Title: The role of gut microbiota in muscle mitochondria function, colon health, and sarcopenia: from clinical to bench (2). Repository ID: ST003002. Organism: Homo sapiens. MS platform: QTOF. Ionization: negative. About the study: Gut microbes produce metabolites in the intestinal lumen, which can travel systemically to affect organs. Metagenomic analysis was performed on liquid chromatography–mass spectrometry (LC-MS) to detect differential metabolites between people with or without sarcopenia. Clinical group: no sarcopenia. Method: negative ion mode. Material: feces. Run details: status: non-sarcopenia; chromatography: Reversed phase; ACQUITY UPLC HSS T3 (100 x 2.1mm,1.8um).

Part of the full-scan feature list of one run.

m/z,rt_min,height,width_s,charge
301.144,4.22,1.8e3,3,1
485.275,4.25,4.4e4,2,1
548.270,4.25,7.3e3,2,1
369.191,4.25,3.4e3,3,1
521.251,4.25,3.2e3,3,1
583.242,4.25,2.1e3,3,1
101.061,4.27,5.6e4,3,1
315.123,4.28,9.1e3,3,1
378.118,4.28,1.2e3,3,-
635.307,4.31,2.2e3,3,1
165.072,4.32,2.1e4,3,1
121.082,4.33,1.4e4,3,1
307.166,4.36,1.1e3,3,-
221.843,4.38,3.4e3,38,-
157.087,4.38,2.0e3,34,-
225.927,4.38,1.1e3,37,-
249.112,4.40,1.4e3,2,-
278.990,4.40,2.0e4,3,1
235.000,4.40,2.0e4,3,1
174.997,4.40,4.5e3,3,1
245.139,4.40,3.5e3,3,-
187.098,4.41,1.8e4,3,1
150.002,4.41,1.9e3,4,-
125.097,4.42,1.5e3,3,-
483.259,4.43,1.5e4,3,1
546.254,4.43,1.6e3,3,1
337.176,4.45,3.7e3,3,1
261.161,4.45,2.6e3,3,1
281.102,4.45,1.3e3,3,-
305.150,4.45,1.3e3,4,-
220.115,4.48,1.2e3,3,-
235.139,4.49,5.5e3,3,1
121.029,4.50,5.5e3,3,1
301.071,4.50,1.7e3,3,-
241.144,4.50,1.4e3,3,-
144.045,4.51,1.2e3,3,-
379.139,4.52,2.9e3,3,1
337.176,4.53,1.5e3,3,-
261.161,4.53,1.4e3,3,-
467.264,4.54,2.0e3,3,1
219.846,4.55,5.8e3,37,-
255.822,4.55,4.5e3,37,-
257.819,4.55,4.5e3,37,-
389.124,4.57,3.7e3,3,1
159.102,4.60,5.7e3,20,-
91.056,4.60,1.5e5,3,1
135.046,4.60,4.9e3,3,-
297.883,4.60,2.1e3,4,-
220.022,4.60,2.0e3,3,-
217.048,4.60,1.8e3,4,-
271.191,4.60,1.8e3,3,-
193.004,4.60,1.4e3,3,-
296.008,4.60,1.3e3,4,-
293.034,4.60,1.3e3,4,-
317.150,4.61,8.2e3,3,1
293.079,4.61,3.7e3,3,1
369.065,4.61,1.3e3,3,-
254.994,4.61,1.1e3,4,-
295.886,4.62,2.3e3,4,-
209.949,4.64,1.4e3,16,-
265.108,4.64,1.2e3,3,-
503.240,4.67,2.1e3,3,1
527.285,4.67,2.1e3,3,1
259.816,4.67,1.5e3,37,-
389.123,4.68,3.3e3,3,1
530.259,4.68,2.8e3,4,1
297.097,4.69,1.3e3,3,-
591.318,4.71,4.2e4,4,1
654.312,4.72,4.2e3,4,1
589.302,4.72,4.2e3,5,1
283.118,4.72,2.9e3,5,1
689.284,4.72,1.8e3,4,1
549.342,4.72,1.8e3,4,1
593.334,4.73,1.6e5,4,1
656.329,4.73,1.9e4,3,1
243.124,4.73,3.4e3,2,-
629.308,4.73,2.7e3,4,1
678.309,4.73,1.3e3,6,1
199.098,4.74,5.1e3,3,1
691.300,4.74,4.7e3,4,1
155.107,4.74,1.4e3,4,-
317.150,4.74,2.2e3,3,1
623.343,4.77,2.2e3,6,1
339.108,4.78,2.8e3,3,1
319.166,4.80,2.0e4,3,1
382.161,4.80,3.2e3,3,1
355.142,4.80,1.2e3,3,-
259.181,4.81,1.6e3,4,-
349.129,4.82,1.1e3,3,-
313.108,4.84,1.6e3,5,-
376.103,4.85,2.5e3,5,-
164.836,4.85,1.5e3,118,-
363.145,4.86,1.9e3,3,1
377.123,4.89,3.2e3,5,1
301.144,4.93,1.4e3,3,-
364.139,4.93,1.2e3,3,-
138.019,4.94,1.2e3,15,-
253.050,4.95,1.9e3,3,1
201.113,4.98,1.2e4,3,1
227.035,5.01,1.8e3,4,-
199.805,5.04,4.6e3,171,-
160.842,5.06,5.6e3,125,-
467.221,5.07,1.9e4,3,1
195.811,5.07,8.3e3,166,-
193.087,5.08,2.2e3,3,-
469.280,5.11,1.8e3,3,1
257.819,5.13,5.2e3,138,-
305.081,5.14,3.6e4,3,1
304.077,5.14,1.1e3,3,-
376.103,5.15,2.1e3,4,-
313.108,5.15,2.1e3,4,1
197.808,5.19,9.4e3,165,-
403.259,5.20,2.0e3,3,1
219.846,5.21,6.1e3,65,-
259.816,5.23,1.8e3,64,-
192.958,5.26,1.1e3,32,-
401.244,5.27,1.1e4,3,1
464.239,5.27,2.1e3,3,1
171.103,5.28,2.4e3,37,-
127.077,5.31,2.4e3,3,-
115.077,5.32,1.3e3,3,-
309.901,5.34,1.8e3,4,-
307.050,5.34,1.5e3,5,-
397.096,5.34,1.3e3,3,-
149.061,5.35,4.7e5,3,1
231.064,5.35,3.2e3,4,-
234.038,5.35,3.0e3,3,-
321.110,5.35,2.8e3,3,1
311.899,5.35,1.6e3,5,-
310.024,5.35,1.5e3,4,-
207.019,5.35,1.5e3,4,-
173.118,5.38,7.5e3,23,-
445.189,5.38,1.6e3,3,1
221.843,5.39,4.0e3,65,-
351.217,5.41,1.5e3,3,-
371.113,5.46,1.8e3,4,1
251.128,5.48,1.3e3,3,-
225.113,5.48,1.5e3,4,-
379.212,5.48,1.1e3,3,-
174.997,5.52,1.6e3,3,-
365.196,5.55,6.5e3,3,1
401.173,5.55,1.8e3,3,1
428.192,5.55,1.2e3,3,1
215.129,5.62,1.8e3,3,-
255.822,5.65,5.4e3,65,-
170.997,5.65,3.1e3,4,-
345.227,5.65,2.1e3,3,-
403.269,5.65,1.5e3,7,1
204.100,5.74,3.1e4,3,1
227.129,5.77,3.9e3,4,1
242.176,5.80,4.8e3,3,1
129.092,5.82,1.2e3,38,-
360.108,5.85,4.5e4,4,1
297.113,5.85,3.9e4,3,1
333.090,5.85,1.6e4,3,1
61.989,5.85,6.7e3,4,-
411.105,5.85,3.9e3,3,1
457.953,5.85,2.3e3,3,1
421.977,5.85,1.9e3,3,1
407.279,5.86,2.1e3,4,1
514.283,5.88,1.2e3,3,-
355.118,5.98,5.5e3,4,1
301.202,5.99,4.4e3,3,1
245.082,6.01,1.3e3,3,-
464.301,6.02,5.1e3,3,1
185.118,6.03,2.4e3,50,-
229.145,6.05,3.5e4,3,1
251.126,6.05,1.5e3,3,-
211.133,6.05,1.4e3,3,-
354.009,6.05,1.1e3,3,-
187.134,6.08,7.4e3,26,1
465.248,6.11,1.0e4,3,1
421.258,6.11,1.8e3,3,1
257.082,6.12,3.9e3,3,1
407.279,6.13,1.5e3,4,1
161.036,6.17,7.3e3,4,1
146.966,6.21,1.6e3,304,-
299.186,6.27,1.2e3,5,-
217.003,6.32,3.9e3,173,-
405.263,6.32,1.7e3,3,1
143.108,6.55,1.9e3,35,-
469.225,6.56,1.2e3,5,1
446.290,6.56,2.3e3,3,1
321.206,6.62,1.3e3,3,-
192.958,6.62,1.2e3,124,-
451.269,6.65,2.2e3,3,1
245.081,6.66,3.7e3,3,1
59.015,6.67,1.4e3,99,-
239.060,6.68,2.7e3,3,1
223.028,6.69,2.3e3,3,1
497.346,6.69,1.2e3,3,-
407.279,6.71,5.6e3,3,1
443.256,6.71,1.9e3,3,1
201.149,6.73,7.1e3,31,-
353.102,6.73,1.2e3,7,-
199.133,6.77,2.3e3,54,-
498.287,6.81,1.8e3,4,1
219.977,6.83,2.9e3,167,-
210.950,6.83,1.1e3,60,-
225.926,6.86,2.1e3,121,-
209.949,6.87,8.0e3,61,-
391.284,6.88,2.0e3,5,1
355.117,6.89,1.2e3,4,-
443.256,6.89,1.1e3,3,1
407.279,6.90,3.5e3,3,1
211.946,6.90,1.2e3,60,-
469.225,6.94,1.2e3,4,1
448.306,6.96,4.9e3,3,1
389.269,7.00,1.6e3,3,1
245.895,7.01,1.8e3,44,-
243.899,7.03,4.8e3,48,-
257.175,7.03,1.1e3,5,-
245.081,7.04,2.4e3,3,-
498.288,7.07,1.8e3,4,1
391.284,7.08,4.1e3,3,1
451.305,7.08,2.3e3,3,1
427.260,7.08,1.2e3,3,-
591.317,7.11,2.0e3,4,1
259.097,7.12,2.3e3,3,1
593.333,7.13,9.9e3,4,1
656.328,7.13,2.5e3,4,1
629.308,7.13,1.3e3,4,1
631.323,7.14,4.2e3,3,1
153.868,7.14,1.6e3,6,-
617.329,7.14,1.1e3,4,1
595.348,7.15,2.4e4,3,1
658.343,7.15,7.8e3,3,1
448.305,7.15,6.3e3,3,1
155.865,7.15,1.1e3,6,-
293.175,7.17,1.8e3,4,1
267.123,7.20,2.3e3,3,-
391.284,7.21,3.9e3,3,1
229.087,7.22,2.3e3,3,-
389.269,7.23,2.0e4,3,1
353.102,7.24,4.8e3,4,1
157.123,7.25,2.1e3,37,-
210.949,7.30,1.3e3,13,-
215.165,7.32,7.3e3,21,1
222.952,7.32,1.4e3,136,-
359.189,7.32,1.2e3,6,-
213.149,7.35,1.8e3,60,1
245.895,7.36,2.2e3,13,-
209.949,7.40,9.3e3,12,-
243.899,7.40,6.8e3,12,-
197.906,7.40,1.6e3,12,-
211.946,7.40,1.4e3,12,-
427.261,7.45,8.8e3,3,1
454.280,7.45,1.4e3,3,-
391.285,7.46,4.8e4,3,1
783.575,7.46,2.3e3,2,1
449.242,7.46,1.2e3,3,-
389.268,7.51,1.8e3,3,-
337.107,7.51,1.2e3,3,-
391.285,7.54,6.5e4,3,1
427.261,7.54,1.6e4,3,1
424.245,7.54,2.9e3,3,1
783.575,7.55,4.6e3,2,1
552.125,7.55,1.4e3,3,1
476.261,7.55,1.3e3,4,1
61.989,7.57,7.2e3,5,-
437.240,7.57,6.5e3,3,1
374.244,7.58,2.2e3,3,1
410.221,7.58,1.7e3,3,1
434.265,7.58,1.2e3,3,-
436.335,7.59,1.4e3,3,-
239.129,7.59,1.3e3,4,-
209.949,7.60,7.2e3,4,1
1063.528,7.63,1.1e3,3,1
424.246,7.64,7.6e3,3,-
389.269,7.65,6.0e4,3,1
779.544,7.65,7.4e3,2,1
425.246,7.65,4.2e3,4,1
449.290,7.65,3.1e3,3,1
474.246,7.65,1.3e3,3,-
471.271,7.66,1.1e3,4,-
369.133,7.68,2.0e3,3,1
157.123,7.69,4.5e3,3,1
471.241,7.71,1.2e3,5,1
337.107,7.72,3.6e3,3,1
473.217,7.73,3.7e3,3,1
449.173,7.73,1.4e3,3,1
59.015,7.73,1.1e3,7,-
436.336,7.75,2.5e3,3,-
437.341,7.75,1.4e3,3,-
387.253,7.79,3.6e3,3,1
493.357,7.79,1.1e3,4,-
245.895,7.81,2.6e3,35,-
313.238,7.84,1.9e3,3,1
408.251,7.84,1.9e3,3,1
141.017,7.86,1.4e3,36,-
389.269,7.87,1.7e3,3,1
171.139,7.88,2.7e3,28,-
209.949,7.89,9.4e3,18,1
229.181,7.90,4.4e3,29,-
197.906,7.91,1.6e3,35,-
227.165,7.92,1.5e3,54,-
538.186,7.99,1.2e3,5,1
523.238,7.99,1.1e3,5,-
438.262,7.99,3.6e4,3,1
241.216,8.00,1.1e3,6,-
391.284,8.01,2.1e3,4,1
451.305,8.01,1.9e3,4,1
216.880,8.06,1.3e3,69,-
243.899,8.08,7.3e3,35,-
391.284,8.12,2.3e3,3,1
451.305,8.12,1.3e3,3,-
523.239,8.13,1.6e3,4,-
438.262,8.15,6.8e4,3,1
538.186,8.15,2.3e3,4,1
877.529,8.15,2.3e3,2,1
241.216,8.15,1.6e3,4,1
209.949,8.23,7.0e3,5,-
185.154,8.23,1.9e3,18,-
552.125,8.28,1.1e3,4,-
783.577,8.29,1.3e5,2,1
391.285,8.29,1.2e5,4,1
427.262,8.29,8.5e4,3,1
454.280,8.29,1.5e4,3,1
61.989,8.29,1.0e4,5,-
476.263,8.29,4.3e3,4,1
805.557,8.29,2.8e3,3,1
449.242,8.29,1.7e3,4,1
576.187,8.29,1.3e3,3,-
491.209,8.30,2.0e4,2,1
422.267,8.31,1.7e3,3,1
781.559,8.33,1.2e3,3,1
134.894,8.33,2.6e4,8,1
425.245,8.34,2.5e3,4,1
452.264,8.34,1.8e3,4,1
436.337,8.35,1.5e5,3,1
499.332,8.35,7.1e4,3,1
536.261,8.35,2.4e4,3,1
873.679,8.35,2.1e4,2,-
874.684,8.35,1.9e4,2,1
389.269,8.35,4.5e3,4,1
472.312,8.35,3.5e3,3,1
550.328,8.35,2.6e3,3,1
435.329,8.36,1.1e3,4,-
521.313,8.37,2.1e3,5,1
185.154,8.46,2.3e3,15,-
422.267,8.48,1.7e4,3,1
522.190,8.48,1.1e3,3,1
243.196,8.53,2.8e3,18,-
452.277,8.57,2.7e3,4,-
209.949,8.62,5.5e3,15,1
222.952,8.62,1.1e3,38,-
225.926,8.62,1.4e3,16,-
141.016,8.62,1.2e3,53,-
118.920,8.64,3.1e3,124,-
905.561,8.68,2.8e3,3,1
452.278,8.69,5.9e4,4,1
552.201,8.69,3.5e3,4,1
537.254,8.69,1.5e3,5,1
255.232,8.69,1.5e3,5,-
243.899,8.77,8.2e3,36,-
554.345,8.77,3.4e3,4,1
557.319,8.77,2.1e3,4,1
530.300,8.77,1.2e3,4,1
245.895,8.78,3.2e3,36,-
197.906,8.78,1.6e3,36,-
239.067,8.82,1.6e3,5,-
209.949,8.84,4.3e3,16,-
295.227,8.89,1.1e3,2,-
436.281,8.91,1.2e3,4,-
455.246,8.95,6.1e3,6,1
478.292,8.98,3.9e3,4,1
536.207,9.02,1.2e3,4,1
436.282,9.03,1.6e4,4,1
199.170,9.06,1.8e3,36,-
466.292,9.07,1.4e3,5,-
257.211,9.11,1.3e3,41,-
375.289,9.14,1.1e3,3,-
466.292,9.25,1.4e3,4,1
297.243,9.26,2.0e3,5,1
375.290,9.27,2.4e4,3,1
751.586,9.27,2.7e3,2,1
411.266,9.27,1.5e3,4,1
462.297,9.31,1.4e3,4,1
245.895,9.35,1.2e3,22,-
568.359,9.35,1.2e3,5,1
243.899,9.36,3.5e3,19,-
571.334,9.36,1.2e3,5,1
213.186,9.43,1.5e3,24,-
209.948,9.49,1.5e3,23,-
199.170,9.56,3.1e3,3,-
205.160,9.60,2.2e3,3,-
146.966,9.62,1.6e3,81,-
249.185,9.63,1.4e3,3,-
116.928,9.75,5.8e4,170,-
134.894,9.75,5.4e4,5,1
751.586,9.75,2.0e4,3,1
475.214,9.75,1.9e4,2,1
375.290,9.75,1.8e4,5,1
411.266,9.75,6.4e3,4,1
114.934,9.75,2.0e3,177,-
460.266,9.75,1.6e3,4,-
137.892,9.75,1.3e3,6,-
99.926,9.75,1.2e4,151,1
117.929,9.75,5.0e3,178,-
435.310,9.75,4.1e3,5,1
